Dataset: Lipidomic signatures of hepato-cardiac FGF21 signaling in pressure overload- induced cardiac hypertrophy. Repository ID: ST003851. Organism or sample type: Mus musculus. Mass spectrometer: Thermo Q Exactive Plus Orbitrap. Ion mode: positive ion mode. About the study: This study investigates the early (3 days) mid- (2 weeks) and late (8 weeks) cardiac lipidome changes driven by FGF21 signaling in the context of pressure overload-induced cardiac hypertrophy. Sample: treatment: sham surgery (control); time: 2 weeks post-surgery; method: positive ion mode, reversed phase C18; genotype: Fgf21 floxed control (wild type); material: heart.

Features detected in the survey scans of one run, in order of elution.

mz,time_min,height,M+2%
793.613,12.98,3.6e5,-
870.697,12.98,3.5e5,20
912.744,12.98,1.7e5,-
178.159,12.98,1.6e5,-
1311.852,12.98,9.9e4,-
884.713,12.98,7.5e4,-
795.635,13.03,1.8e6,12
876.647,13.03,4.0e5,17
696.650,13.03,2.8e5,-
792.591,13.03,2.3e5,-
460.269,13.03,1.5e5,-
644.598,13.03,1.5e5,-
636.556,13.03,1.4e5,-
853.676,13.03,1.3e5,-
831.695,13.06,2.0e6,14
813.684,13.06,6.6e5,-
822.601,13.06,3.5e5,-
354.284,13.06,2.9e5,-
794.568,13.06,2.5e5,-
902.663,13.06,1.1e5,-
805.679,13.08,1.2e6,13
818.235,13.08,1.3e5,-
458.347,13.08,8.9e4,-
600.468,13.08,8.8e4,-
748.543,13.08,8.1e4,-
662.572,13.11,5.4e5,-
599.503,13.11,4.2e5,-
623.620,13.11,3.2e5,-
872.680,13.11,3.1e5,-
610.624,13.11,2.6e5,-
1204.777,13.11,2.5e5,-
1187.750,13.11,2.4e5,-
756.591,13.11,2.2e5,-
424.363,13.11,2.1e5,-
570.457,13.11,2.0e5,-
512.416,13.11,1.4e5,-
863.634,13.11,1.2e5,-
185.983,13.11,1.1e5,-
556.442,13.11,1.0e5,-
420.295,13.11,1.0e5,-
704.516,13.11,1.0e5,-
820.584,13.11,1.0e5,-
562.403,13.11,9.9e4,-
590.426,13.11,9.6e4,-
511.847,13.11,8.6e4,-
658.510,13.11,7.8e4,-
330.227,13.11,7.5e4,-
874.668,13.15,1.6e6,18
565.567,13.15,1.6e6,6
746.606,13.15,1.2e6,8
742.575,13.15,6.3e5,-
798.602,13.15,5.5e5,20
438.378,13.15,2.7e5,-
526.431,13.15,2.1e5,-
793.557,13.15,2.0e5,-
768.591,13.15,1.7e5,-
468.389,13.15,1.5e5,-
500.371,13.15,1.4e5,-
614.484,13.15,1.3e5,-
1169.739,13.15,1.2e5,-
282.279,13.15,9.0e4,-
380.336,13.15,8.1e4,-
352.305,13.15,7.9e4,-
272.258,13.15,7.8e4,-
772.622,13.18,2.1e6,-
652.672,13.18,2.0e6,9
759.638,13.18,1.4e6,10
864.647,13.18,1.4e6,-
786.601,13.18,1.3e6,-
810.600,13.18,1.2e6,22
762.602,13.18,1.1e6,-
666.687,13.18,1.1e6,11
891.694,13.18,9.6e5,-
167.154,13.18,8.7e5,-
785.653,13.18,8.0e5,-
825.683,13.18,6.6e5,-
860.684,13.18,5.4e5,-
905.710,13.18,4.4e5,-
735.573,13.18,2.9e5,-
482.405,13.18,2.8e5,-
818.641,13.18,2.8e5,-
890.663,13.18,2.8e5,-
846.669,13.18,2.5e5,-
790.575,13.18,2.4e5,-
756.626,13.18,2.4e5,-
864.626,13.18,2.2e5,-
874.648,13.18,1.8e5,-
784.586,13.18,1.6e5,-
794.606,13.18,1.5e5,-
720.591,13.18,1.5e5,-
540.447,13.18,1.3e5,-
840.647,13.22,2.1e6,14
806.570,13.22,1.5e6,14
826.571,13.22,1.2e6,-
758.570,13.22,5.7e5,-
822.635,13.22,4.4e5,-
783.574,13.22,2.0e5,-
452.394,13.22,1.9e5,-
496.420,13.22,1.7e5,-
794.642,13.22,1.3e5,-
